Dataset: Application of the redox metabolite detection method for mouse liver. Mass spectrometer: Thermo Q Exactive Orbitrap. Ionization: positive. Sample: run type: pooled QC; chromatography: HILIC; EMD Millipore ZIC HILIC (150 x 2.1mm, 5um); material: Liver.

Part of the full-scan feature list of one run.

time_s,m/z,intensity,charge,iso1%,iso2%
1004,166.086,1.9e4,-,-,-
1004,448.350,1.4e4,-,-,-
1005,150.092,2.3e4,-,-,-
1005,202.144,1.7e4,-,-,-
1005,300.897,1.6e4,-,-,-
1007,624.235,2.0e4,-,-,-
1007,99.055,1.6e4,-,-,-
1007,225.185,1.3e4,-,-,-
1008,111.055,1.9e4,-,-,-
1008,195.983,1.8e4,-,-,-
1008,203.143,1.6e4,-,-,-
1010,213.149,1.9e4,-,-,-
1011,157.086,2.6e4,-,-,-
1011,293.196,1.5e4,-,-,-
1011,331.012,1.4e4,-,-,-
1013,262.165,1.9e4,-,-,-
1013,220.199,1.8e4,-,-,-
1013,293.174,1.5e4,-,-,-
1013,424.363,1.3e4,-,-,-
1013,255.232,1.2e4,-,-,-
1014,221.074,2.2e4,-,-,-
1014,219.971,2.2e4,-,-,-
1014,275.164,1.9e4,-,-,-
1014,309.227,1.6e4,-,-,-
1014,269.004,1.5e4,-,-,-
1014,175.112,1.4e4,-,-,-
1014,211.097,1.4e4,-,-,-
1014,149.096,1.4e4,-,-,-
1016,438.379,2.2e4,-,-,-
1016,279.180,1.7e4,-,-,-
1016,212.090,1.5e4,-,-,-
1017,124.097,2.4e4,-,-,-
1017,208.133,2.0e4,-,-,-
1017,137.025,2.0e4,-,-,-
1017,125.038,1.9e4,-,-,-
1017,344.034,1.6e4,-,-,-
1017,159.157,1.1e4,-,-,-
1019,98.984,5.7e4,-,-,-
1019,204.160,2.2e4,-,-,-
1019,194.154,1.8e4,-,-,-
1019,200.173,1.7e4,-,-,-
1019,200.128,1.7e4,-,-,-
1019,236.172,1.5e4,-,-,-
1019,196.091,1.4e4,-,-,-
1020,400.883,1.7e4,-,-,-
1023,570.457,2.1e4,-,-,-
1023,250.892,1.9e4,-,-,-
1023,444.332,1.6e4,-,-,-
1025,326.147,1.9e4,-,-,-
1025,140.107,1.9e4,-,-,-
1025,146.081,1.8e4,-,-,-
1025,140.126,1.7e4,-,-,-
1025,137.071,1.6e4,-,-,-
1025,376.900,1.5e4,-,-,-
1025,203.223,1.4e4,-,-,-
1025,166.098,1.4e4,-,-,-
1026,412.850,1.9e4,-,-,-
1026,302.869,1.7e4,-,-,-
1026,346.032,1.7e4,-,-,-
1026,270.279,1.5e4,-,-,-
1028,98.984,5.1e4,-,-,-
1028,187.097,2.4e4,-,-,-
1028,234.149,2.1e4,-,-,-
1028,136.112,1.8e4,-,-,-
1028,204.087,1.6e4,-,-,-
1028,193.123,1.6e4,-,-,-
1028,166.065,1.5e4,-,-,-
1028,91.054,1.5e4,-,-,-
1028,161.093,1.3e4,-,-,-
1029,193.159,2.1e4,-,-,-
1029,297.948,2.0e4,-,-,-
1029,144.043,1.2e4,-,-,-
1031,280.983,4.1e4,-,-,-
1031,400.857,2.4e4,-,-,-
1031,124.041,2.3e4,-,-,-
1031,179.092,1.7e4,-,-,-
1031,175.112,1.4e4,-,-,-
1031,210.113,1.4e4,-,-,-
1032,125.038,2.1e4,-,-,-
1032,88.112,2.0e4,-,-,-
1032,526.432,2.0e4,-,-,-
1032,174.113,2.0e4,-,-,-
1032,212.165,1.8e4,-,-,-
1032,312.900,1.8e4,-,-,-
1032,152.071,1.7e4,-,-,-
1032,210.170,1.6e4,-,-,-
1032,138.066,1.5e4,-,-,-
1032,167.045,1.5e4,-,-,-
1034,164.107,2.2e4,-,-,-
1034,163.112,2.0e4,-,-,-
1034,223.169,1.9e4,-,-,-
1034,182.009,1.7e4,-,-,-
1034,343.895,1.4e4,-,-,-
1035,148.025,1.5e4,-,-,-
1035,305.268,1.3e4,-,-,-
1037,268.191,1.6e4,-,-,-
1037,832.239,1.6e4,-,-,-
1038,162.113,2.8e4,-,-,-
1038,201.160,1.3e4,-,-,-
1038,335.945,1.2e4,-,-,-
